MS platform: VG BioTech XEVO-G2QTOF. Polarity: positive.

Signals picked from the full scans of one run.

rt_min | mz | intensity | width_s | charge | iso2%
0.78 | 146.164 | 5.4e2 | 1 | - | -
0.78 | 434.847 | 6.7e2 | 1 | 1 | 47
0.78 | 436.872 | 4.0e2 | 0 | - | -
0.79 | 602.767 | 5.5e2 | 1 | - | -
0.79 | 324.862 | 4.7e2 | 1 | - | -
0.79 | 686.735 | 3.3e2 | 1 | 1 | 83
0.79 | 604.759 | 3.3e2 | 1 | - | -
0.79 | 405.832 | 3.2e2 | 1 | - | -
0.79 | 658.710 | 4.9e2 | 1 | - | -
0.79 | 406.828 | 6.4e2 | 1 | - | -
0.79 | 742.672 | 4.2e2 | 1 | - | -
0.80 | 572.751 | 8.0e2 | 1 | - | -
0.80 | 910.567 | 2.9e2 | 1 | - | -
0.80 | 742.682 | 4.7e2 | 1 | - | -
0.80 | 189.158 | 3.0e2 | 2 | - | -
0.80 | 1173.440 | 3.7e2 | 1 | - | -
0.80 | 824.642 | 3.4e2 | 1 | - | -
0.80 | 459.781 | 3.1e2 | 1 | - | -
0.80 | 882.573 | 5.1e2 | 0 | - | -
0.80 | 922.543 | 4.8e2 | 1 | - | -
0.80 | 1105.474 | 3.4e2 | 0 | 1 | -
0.81 | 1175.421 | 4.1e2 | 0 | - | -
0.81 | 1104.496 | 3.5e2 | 1 | - | -
0.81 | 1131.441 | 7.8e2 | 2 | - | -
0.81 | 920.570 | 3.5e2 | 1 | - | -
0.81 | 1189.440 | 3.1e2 | 1 | - | -
0.81 | 1050.491 | 5.7e2 | 1 | - | -
0.81 | 1214.454 | 3.7e2 | 1 | - | -
0.81 | 1343.384 | 3.5e2 | 1 | - | -
0.81 | 965.548 | 7.6e2 | 2 | - | -
0.81 | 920.552 | 6.1e2 | 1 | - | -
0.81 | 1470.281 | 5.3e2 | 1 | 1 | -
0.81 | 1427.318 | 3.7e2 | 2 | 1 | -
0.81 | 1004.537 | 3.2e2 | 1 | - | -
0.81 | 1174.950 | 3.2e2 | 1 | 2 | -
0.81 | 921.558 | 7.7e2 | 2 | - | -
0.81 | 1385.336 | 6.9e2 | 1 | 1 | 34
0.81 | 1089.982 | 3.4e2 | 1 | - | -
0.81 | 1216.915 | 3.4e2 | 1 | 2 | -
0.81 | 714.653 | 3.3e2 | 2 | - | -
0.81 | 322.869 | 3.2e2 | 1 | - | -
0.81 | 1272.395 | 3.1e2 | 1 | - | -
0.81 | 1092.456 | 3.0e2 | 1 | - | -
0.82 | 1173.426 | 7.7e2 | 1 | - | -
0.82 | 921.547 | 7.5e2 | 2 | - | -
0.82 | 1214.410 | 6.6e2 | 2 | - | -
0.82 | 210.882 | 5.9e2 | 1 | - | -
0.82 | 1342.368 | 5.9e2 | 1 | 1 | 51
0.82 | 798.610 | 5.5e2 | 2 | - | -
0.82 | 1007.016 | 3.7e2 | 1 | 2 | -
0.82 | 1341.343 | 3.6e2 | 1 | - | -
0.82 | 1258.896 | 3.2e2 | 0 | 2 | -
0.82 | 209.888 | 3.0e2 | 1 | - | -
0.82 | 1004.521 | 6.6e2 | 1 | - | -
0.82 | 1426.319 | 6.3e2 | 1 | - | -
0.82 | 966.545 | 5.9e2 | 1 | 1 | -
0.82 | 1466.312 | 3.9e2 | 1 | - | -
0.82 | 1468.295 | 7.6e2 | 2 | 1 | 84
0.82 | 1214.437 | 6.9e2 | 1 | 1 | -
0.82 | 1007.496 | 4.2e2 | 2 | - | -
0.82 | 881.597 | 3.3e2 | 1 | - | -
0.82 | 1048.003 | 3.1e2 | 1 | 1 | 71
0.82 | 838.587 | 2.9e2 | 1 | - | -
0.82 | 1298.369 | 5.9e2 | 1 | 1 | 96
0.82 | 1088.490 | 5.3e2 | 1 | - | -
0.82 | 1175.936 | 3.3e2 | 1 | 2 | -
0.82 | 1441.656 | 3.1e2 | 1 | - | -
0.82 | 1260.428 | 2.9e2 | 1 | - | -
0.82 | 1257.399 | 7.4e2 | 1 | - | -
0.82 | 1386.352 | 5.3e2 | 2 | - | -
0.83 | 966.525 | 6.4e2 | 2 | 1 | -
0.83 | 1172.432 | 5.0e2 | 2 | - | -
0.83 | 630.696 | 4.1e2 | 1 | - | -
0.83 | 1382.326 | 3.9e2 | 2 | 1 | -
0.83 | 1384.360 | 5.7e2 | 0 | - | -
0.83 | 1088.468 | 3.4e2 | 1 | - | -
0.83 | 798.620 | 3.1e2 | 1 | - | -
0.83 | 993.053 | 3.0e2 | 1 | - | -
0.83 | 796.624 | 7.0e2 | 1 | - | -
0.83 | 351.885 | 4.4e2 | 1 | - | -
0.83 | 921.589 | 3.2e2 | 1 | - | -
0.84 | 249.041 | 5.5e2 | 1 | - | -
0.84 | 267.923 | 3.3e2 | 1 | - | -
0.84 | 349.876 | 7.5e2 | 1 | - | -
0.84 | 319.873 | 5.9e2 | 1 | - | -
0.84 | 571.756 | 3.6e2 | 1 | - | -
0.84 | 151.950 | 6.8e2 | 1 | - | -
0.84 | 433.844 | 5.9e2 | 1 | - | -
0.84 | 306.949 | 4.9e2 | 1 | - | -
0.84 | 249.929 | 4.8e2 | 1 | - | -
0.84 | 501.800 | 4.4e2 | 1 | - | -
0.84 | 292.934 | 3.6e2 | 1 | - | -
0.84 | 667.724 | 3.0e2 | 1 | - | -
0.84 | 183.960 | 6.9e2 | 1 | - | -
0.84 | 333.881 | 5.0e2 | 1 | - | -
0.84 | 324.961 | 4.3e2 | 0 | - | -
0.84 | 644.811 | 3.4e2 | 0 | - | -
0.84 | 224.984 | 6.2e2 | 1 | - | -
0.84 | 177.095 | 5.2e2 | 2 | - | -
0.84 | 195.976 | 4.1e2 | 1 | - | -
0.85 | 365.985 | 5.0e2 | 1 | - | -
0.85 | 207.208 | 3.3e2 | 1 | - | -
0.85 | 410.984 | 5.8e2 | 1 | - | -
0.85 | 214.847 | 3.4e2 | 1 | - | -
0.85 | 383.843 | 3.2e2 | 0 | - | -
0.85 | 220.030 | 4.6e2 | 1 | - | -
0.85 | 342.099 | 6.1e2 | 1 | - | -
0.85 | 167.021 | 5.4e2 | 1 | - | -
0.85 | 177.091 | 7.1e2 | 1 | - | -
0.85 | 74.023 | 4.1e2 | 1 | - | -
0.86 | 133.060 | 6.9e2 | 1 | - | -
0.86 | 141.054 | 3.2e2 | 1 | - | -
0.86 | 322.150 | 2.9e2 | 2 | - | -
0.86 | 88.039 | 5.8e2 | 1 | - | -
0.86 | 116.072 | 4.7e2 | 1 | - | -
0.86 | 300.996 | 3.2e2 | 1 | - | -
0.86 | 135.046 | 3.0e2 | 1 | - | -
0.86 | 383.080 | 2.9e2 | 2 | - | -
0.86 | 124.075 | 8.2e2 | 1 | - | -
0.86 | 399.143 | 5.6e2 | 1 | - | -
0.86 | 81.033 | 3.9e2 | 2 | - | -
0.86 | 174.129 | 3.4e2 | 2 | - | -
0.86 | 90.057 | 3.0e2 | 2 | - | -
0.86 | 382.082 | 4.0e2 | 1 | - | -
0.86 | 420.128 | 3.5e2 | 1 | - | -
0.86 | 87.043 | 3.4e2 | 2 | - | -
0.86 | 206.102 | 2.9e2 | 2 | - | -
0.86 | 174.884 | 5.0e2 | 1 | - | -
0.86 | 98.060 | 4.2e2 | 2 | - | -
0.86 | 103.057 | 3.8e2 | 1 | - | -
0.87 | 132.059 | 4.1e2 | 2 | - | -
0.87 | 295.117 | 3.5e2 | 2 | - | -
0.87 | 101.072 | 2.9e2 | 1 | - | -
0.87 | 482.124 | 3.5e2 | 1 | - | -
0.87 | 399.136 | 3.1e2 | 1 | - | -
0.87 | 131.033 | 5.2e2 | 3 | - | -
0.87 | 434.925 | 3.1e2 | 1 | - | -
0.87 | 398.997 | 3.1e2 | 1 | - | -
0.88 | 295.110 | 5.8e2 | 1 | - | -
0.88 | 373.018 | 3.9e2 | 1 | - | -
0.88 | 259.112 | 3.9e2 | 2 | - | -
0.88 | 310.814 | 3.4e2 | 1 | - | -
0.88 | 472.875 | 3.0e2 | 2 | - | -
0.88 | 186.015 | 7.6e2 | 3 | - | -
0.89 | 81.034 | 3.4e2 | 1 | - | -
0.89 | 494.899 | 3.2e2 | 3 | - | -
0.89 | 479.013 | 2.9e2 | 2 | - | -
0.89 | 181.070 | 4.4e2 | 3 | - | -
0.89 | 207.004 | 4.2e2 | 1 | - | -
0.89 | 99.042 | 7.7e2 | 2 | - | -
0.89 | 373.034 | 4.9e2 | 1 | - | -
0.89 | 184.063 | 4.6e2 | 1 | - | -
0.89 | 325.115 | 4.1e2 | 1 | - | -
0.89 | 328.122 | 4.0e2 | 2 | - | -
0.89 | 129.053 | 3.5e2 | 1 | - | -
0.89 | 128.042 | 3.4e2 | 1 | - | -
0.90 | 270.105 | 4.5e2 | 1 | - | -
0.90 | 174.885 | 5.9e2 | 0 | - | -
0.90 | 175.064 | 4.6e2 | 1 | - | -
0.90 | 291.046 | 7.7e2 | 1 | - | -
0.90 | 285.011 | 7.7e2 | 2 | - | -
0.90 | 175.059 | 7.7e2 | 2 | - | -
0.90 | 131.054 | 5.8e2 | 1 | - | -
0.90 | 455.111 | 6.1e2 | 1 | 1 | -
0.90 | 233.981 | 3.8e2 | 1 | - | -
0.90 | 195.005 | 3.2e2 | 2 | - | -
0.90 | 294.003 | 7.5e2 | 1 | - | -
0.91 | 430.942 | 5.7e2 | 1 | - | -
0.91 | 270.098 | 3.0e2 | 1 | - | -
0.91 | 233.979 | 4.6e2 | 1 | - | -
0.91 | 120.080 | 4.0e2 | 1 | - | -
0.91 | 332.963 | 7.6e2 | 1 | - | -
0.91 | 411.920 | 5.4e2 | 1 | - | -
0.91 | 298.998 | 4.7e2 | 1 | - | -
0.91 | 174.888 | 3.4e2 | 1 | - | -
0.92 | 112.999 | 3.5e2 | 2 | - | -
0.92 | 157.016 | 3.4e2 | 1 | - | -
0.92 | 233.984 | 5.9e2 | 2 | - | -
0.92 | 158.960 | 4.6e2 | 2 | - | -
0.92 | 313.938 | 3.8e2 | 1 | - | -
0.92 | 187.003 | 4.2e2 | 1 | - | -
0.92 | 331.958 | 6.4e2 | 2 | - | -
0.92 | 202.953 | 3.8e2 | 1 | - | -
0.93 | 166.086 | 6.2e2 | 2 | - | -
0.93 | 149.064 | 4.7e2 | 1 | - | -
0.93 | 591.988 | 7.6e2 | 1 | - | -
0.93 | 139.060 | 3.4e2 | 1 | - | -
0.93 | 476.168 | 3.5e2 | 1 | - | -
0.93 | 934.102 | 3.1e2 | 2 | - | -
0.93 | 784.218 | 3.6e2 | 2 | - | -
0.93 | 161.044 | 3.2e2 | 1 | - | -
0.94 | 343.111 | 3.6e2 | 1 | - | -
0.94 | 458.187 | 3.2e2 | 1 | - | -
0.94 | 171.028 | 3.6e2 | 1 | - | -
0.94 | 491.189 | 3.5e2 | 1 | - | -
0.94 | 99.044 | 7.4e2 | 3 | - | -
0.94 | 174.037 | 4.8e2 | 2 | - | -
0.94 | 243.027 | 4.5e2 | 2 | - | -
0.94 | 558.096 | 4.4e2 | 1 | - | -
0.94 | 128.107 | 3.9e2 | 2 | - | -
0.94 | 166.088 | 3.6e2 | 1 | - | -
0.94 | 657.066 | 3.5e2 | 1 | - | -
0.94 | 161.045 | 3.4e2 | 2 | - | -
0.94 | 486.033 | 3.2e2 | 3 | - | -
0.94 | 739.163 | 3.0e2 | 1 | - | -
0.94 | 185.127 | 6.0e2 | 2 | - | -
0.94 | 262.042 | 5.4e2 | 1 | - | -
0.94 | 271.082 | 4.5e2 | 2 | - | -
0.94 | 280.051 | 3.4e2 | 2 | - | -
0.94 | 384.086 | 3.1e2 | 3 | - | -
0.95 | 541.146 | 7.3e2 | 1 | 2 | -
0.95 | 228.051 | 6.5e2 | 2 | - | -
0.95 | 414.047 | 5.8e2 | 3 | - | -
0.95 | 541.636 | 4.4e2 | 2 | - | -
0.95 | 143.038 | 3.6e2 | 1 | - | -
0.95 | 593.008 | 3.4e2 | 1 | - | -
0.95 | 149.062 | 3.4e2 | 2 | - | -
0.95 | 738.179 | 3.2e2 | 2 | - | -
0.95 | 139.040 | 7.0e2 | 2 | - | -
0.95 | 289.091 | 6.9e2 | 2 | - | -
0.95 | 175.025 | 3.6e2 | 2 | - | -
0.95 | 326.125 | 2.9e2 | 1 | - | -
0.95 | 143.033 | 7.1e2 | 5 | - | -
0.95 | 175.108 | 6.3e2 | 2 | - | -
0.95 | 783.230 | 4.1e2 | 1 | - | -
0.95 | 276.994 | 3.1e2 | 1 | - | -
0.95 | 133.140 | 3.1e2 | 2 | - | -
0.95 | 276.122 | 3.0e2 | 2 | - | -
0.95 | 111.043 | 7.7e2 | 3 | - | -
0.95 | 294.005 | 5.0e2 | 2 | - | -
0.95 | 712.203 | 3.8e2 | 2 | - | -
0.95 | 205.118 | 3.4e2 | 1 | - | -
0.95 | 176.090 | 3.1e2 | 2 | - | -
0.95 | 783.204 | 5.0e2 | 1 | - | -
0.95 | 178.041 | 3.9e2 | 1 | - | -
0.95 | 326.114 | 3.8e2 | 2 | - | -
0.95 | 788.135 | 3.3e2 | 2 | - | -
0.95 | 344.130 | 3.1e2 | 1 | - | -
0.95 | 558.086 | 7.2e2 | 2 | - | -
0.95 | 150.077 | 5.3e2 | 2 | - | -
0.95 | 233.980 | 4.0e2 | 2 | - | -
0.95 | 664.117 | 3.1e2 | 1 | - | -
0.95 | 493.991 | 3.0e2 | 1 | - | -
0.96 | 370.087 | 6.6e2 | 2 | - | -
0.96 | 836.116 | 6.5e2 | 1 | - | -
0.96 | 143.125 | 5.4e2 | 2 | - | -
0.96 | 650.206 | 5.3e2 | 1 | - | -
0.96 | 101.023 | 4.2e2 | 2 | - | -
0.96 | 133.050 | 3.5e2 | 2 | - | -
0.96 | 307.100 | 3.5e2 | 1 | - | -
0.96 | 289.057 | 3.5e2 | 3 | - | -
0.96 | 171.029 | 4.9e2 | 2 | - | -
0.96 | 414.038 | 4.5e2 | 1 | - | -
0.96 | 664.112 | 4.5e2 | 1 | - | -
0.96 | 102.091 | 4.3e2 | 2 | - | -
0.96 | 128.038 | 3.9e2 | 1 | - | -
0.96 | 230.990 | 3.0e2 | 1 | - | -
0.96 | 397.038 | 8.0e2 | 2 | - | -
0.96 | 739.161 | 4.0e2 | 1 | - | -
0.96 | 128.042 | 3.6e2 | 1 | - | -
0.96 | 276.997 | 3.0e2 | 1 | - | -
0.96 | 370.082 | 5.2e2 | 1 | - | -
0.96 | 307.081 | 4.5e2 | 2 | - | -
0.96 | 186.112 | 4.4e2 | 2 | - | -
0.96 | 133.139 | 3.6e2 | 1 | - | -
0.97 | 168.989 | 4.5e2 | 3 | - | -
0.97 | 783.217 | 4.4e2 | 1 | - | -
0.97 | 591.984 | 4.4e2 | 1 | - | -
0.97 | 429.927 | 3.5e2 | 1 | - | -
0.97 | 128.069 | 3.5e2 | 3 | - | -
0.97 | 592.997 | 3.3e2 | 1 | - | -
0.97 | 405.016 | 5.1e2 | 1 | - | -
0.97 | 837.148 | 7.2e2 | 1 | - | -
0.97 | 494.009 | 7.2e2 | 3 | - | -
0.97 | 293.999 | 5.0e2 | 2 | - | -
0.97 | 291.058 | 4.0e2 | 2 | - | -
0.97 | 113.022 | 5.0e2 | 2 | - | -
0.97 | 531.065 | 3.7e2 | 2 | - | -
0.97 | 290.085 | 3.2e2 | 1 | - | -
0.97 | 324.010 | 5.5e2 | 1 | - | -
0.97 | 410.017 | 4.7e2 | 2 | - | -
0.97 | 140.995 | 3.8e2 | 4 | - | -
0.97 | 343.113 | 3.0e2 | 1 | - | -
0.98 | 404.999 | 5.6e2 | 1 | - | -
0.98 | 119.090 | 3.8e2 | 1 | - | -
0.98 | 150.978 | 2.9e2 | 2 | - | -
0.98 | 496.013 | 3.3e2 | 1 | - | -
0.98 | 181.045 | 3.0e2 | 1 | - | -
0.98 | 157.028 | 3.0e2 | 1 | - | -
0.98 | 166.085 | 2.9e2 | 1 | - | -
0.98 | 368.004 | 4.9e2 | 2 | - | -
0.98 | 441.102 | 3.7e2 | 1 | - | -
0.98 | 175.022 | 3.4e2 | 2 | - | -
0.98 | 429.934 | 3.2e2 | 1 | - | -
0.98 | 131.033 | 3.0e2 | 4 | - | -
0.98 | 324.015 | 6.6e2 | 2 | - | -
0.98 | 247.061 | 4.7e2 | 1 | - | -
0.98 | 592.990 | 3.6e2 | 1 | - | -
0.98 | 180.053 | 3.4e2 | 1 | - | -
0.98 | 591.994 | 3.4e2 | 1 | - | -
0.98 | 346.044 | 3.3e2 | 1 | - | -
0.98 | 161.046 | 3.1e2 | 2 | - | -
0.98 | 111.044 | 3.0e2 | 1 | - | -
0.99 | 495.026 | 8.0e2 | 1 | - | -
0.99 | 157.025 | 3.3e2 | 1 | - | -
0.99 | 286.922 | 3.7e2 | 1 | - | -
0.99 | 89.023 | 4.2e2 | 3 | - | -
0.99 | 346.046 | 4.0e2 | 1 | - | -
0.99 | 837.138 | 4.4e2 | 1 | - | -
0.99 | 277.030 | 6.2e2 | 3 | - | -
0.99 | 307.086 | 3.2e2 | 3 | - | -
1.00 | 256.081 | 4.5e2 | 1 | - | -
1.00 | 219.029 | 3.3e2 | 2 | - | -
1.00 | 322.966 | 6.8e2 | 3 | 1 | -
1.00 | 172.060 | 4.4e2 | 1 | - | -
1.00 | 363.973 | 3.3e2 | 3 | - | -
1.00 | 321.962 | 7.0e2 | 2 | - | -
1.00 | 186.997 | 6.2e2 | 1 | - | -
1.00 | 275.998 | 5.4e2 | 1 | - | -
1.00 | 305.998 | 3.8e2 | 1 | - | -
1.01 | 138.057 | 4.8e2 | 1 | - | -
1.01 | 193.072 | 3.1e2 | 1 | - | -
1.01 | 162.024 | 5.3e2 | 1 | - | -
1.01 | 275.994 | 7.0e2 | 1 | - | -
1.01 | 256.085 | 3.0e2 | 1 | - | -
1.02 | 97.029 | 4.3e2 | 1 | - | -
1.02 | 368.007 | 3.0e2 | 1 | - | -
1.02 | 174.080 | 3.0e2 | 1 | - | -
1.02 | 494.011 | 2.9e2 | 2 | - | -
1.02 | 310.086 | 7.7e2 | 1 | - | -
1.02 | 216.967 | 3.9e2 | 5 | - | -
1.02 | 187.000 | 4.6e2 | 1 | - | -
1.03 | 138.053 | 3.9e2 | 2 | - | -
1.03 | 172.063 | 2.9e2 | 1 | - | -
1.03 | 230.987 | 3.1e2 | 1 | - | -
1.03 | 322.973 | 5.5e2 | 2 | - | -
1.03 | 113.967 | 4.1e2 | 1 | - | -
1.03 | 229.975 | 3.5e2 | 2 | - | -
1.04 | 205.944 | 4.2e2 | 1 | - | -
1.04 | 285.906 | 3.8e2 | 1 | - | -
1.04 | 171.030 | 3.0e2 | 4 | - | -
1.04 | 219.967 | 3.8e2 | 3 | - | -
1.04 | 285.913 | 5.6e2 | 3 | - | -
1.05 | 285.919 | 4.5e2 | 1 | - | -
1.05 | 322.965 | 4.2e2 | 2 | - | -
1.05 | 172.100 | 4.1e2 | 1 | - | -
1.05 | 495.020 | 3.7e2 | 2 | - | -
1.05 | 95.011 | 2.9e2 | 2 | - | -
1.05 | 263.017 | 5.7e2 | 3 | - | -
1.05 | 141.018 | 4.0e2 | 4 | - | -
1.05 | 275.991 | 5.0e2 | 2 | - | -
1.05 | 171.028 | 3.2e2 | 3 | - | -
1.05 | 216.965 | 4.0e2 | 2 | - | -
1.08 | 202.952 | 5.6e2 | 4 | - | -
1.08 | 286.924 | 4.8e2 | 3 | - | -
1.08 | 160.056 | 3.6e2 | 2 | - | -
1.08 | 233.056 | 2.9e2 | 1 | - | -
1.08 | 202.949 | 6.8e2 | 2 | - | -
1.08 | 286.917 | 6.0e2 | 4 | - | -
1.08 | 162.023 | 3.0e2 | 1 | - | -
1.09 | 175.023 | 4.5e2 | 3 | - | -
1.09 | 131.033 | 3.1e2 | 1 | - | -
1.09 | 322.973 | 7.1e2 | 1 | - | -
1.09 | 160.060 | 5.2e2 | 4 | - | -
1.09 | 177.956 | 4.9e2 | 2 | - | -
1.09 | 89.022 | 4.3e2 | 1 | - | -
1.09 | 263.021 | 4.1e2 | 1 | - | -
1.09 | 128.951 | 3.7e2 | 4 | - | -
1.09 | 130.967 | 3.3e2 | 3 | - | -
1.10 | 285.913 | 4.8e2 | 1 | - | -
1.10 | 405.006 | 4.0e2 | 1 | - | -
1.10 | 309.093 | 6.9e2 | 2 | - | -
1.11 | 177.044 | 4.2e2 | 1 | - | -
1.11 | 159.946 | 3.6e2 | 2 | - | -
1.12 | 263.016 | 4.1e2 | 2 | - | -
1.12 | 115.037 | 3.3e2 | 3 | - | -
1.12 | 381.078 | 2.9e2 | 1 | - | -
1.12 | 285.921 | 3.9e2 | 1 | - | -
1.12 | 143.034 | 3.0e2 | 2 | - | -
1.12 | 202.950 | 7.4e2 | 3 | - | -
1.12 | 141.015 | 3.7e2 | 1 | - | -
1.12 | 278.972 | 3.3e2 | 1 | - | -
1.12 | 263.955 | 3.2e2 | 1 | - | -
1.12 | 277.934 | 7.5e2 | 2 | - | -
1.12 | 189.038 | 7.0e2 | 3 | - | -
1.12 | 89.024 | 5.1e2 | 1 | - | -
1.13 | 321.957 | 7.4e2 | 1 | - | -
1.13 | 229.974 | 5.1e2 | 1 | - | -
1.13 | 133.031 | 3.0e2 | 2 | - | -
1.13 | 150.058 | 5.4e2 | 2 | - | -
1.13 | 286.916 | 4.9e2 | 1 | - | -
1.13 | 127.041 | 3.6e2 | 1 | - | -
1.13 | 159.943 | 3.1e2 | 2 | - | -
1.14 | 111.007 | 4.4e2 | 1 | - | -
1.14 | 89.021 | 3.2e2 | 1 | - | -
1.14 | 131.033 | 3.9e2 | 1 | - | -
1.14 | 150.055 | 3.8e2 | 0 | - | -
1.14 | 263.015 | 4.6e2 | 1 | - | -
1.14 | 130.964 | 3.5e2 | 2 | - | -
1.14 | 150.058 | 5.5e2 | 1 | - | -
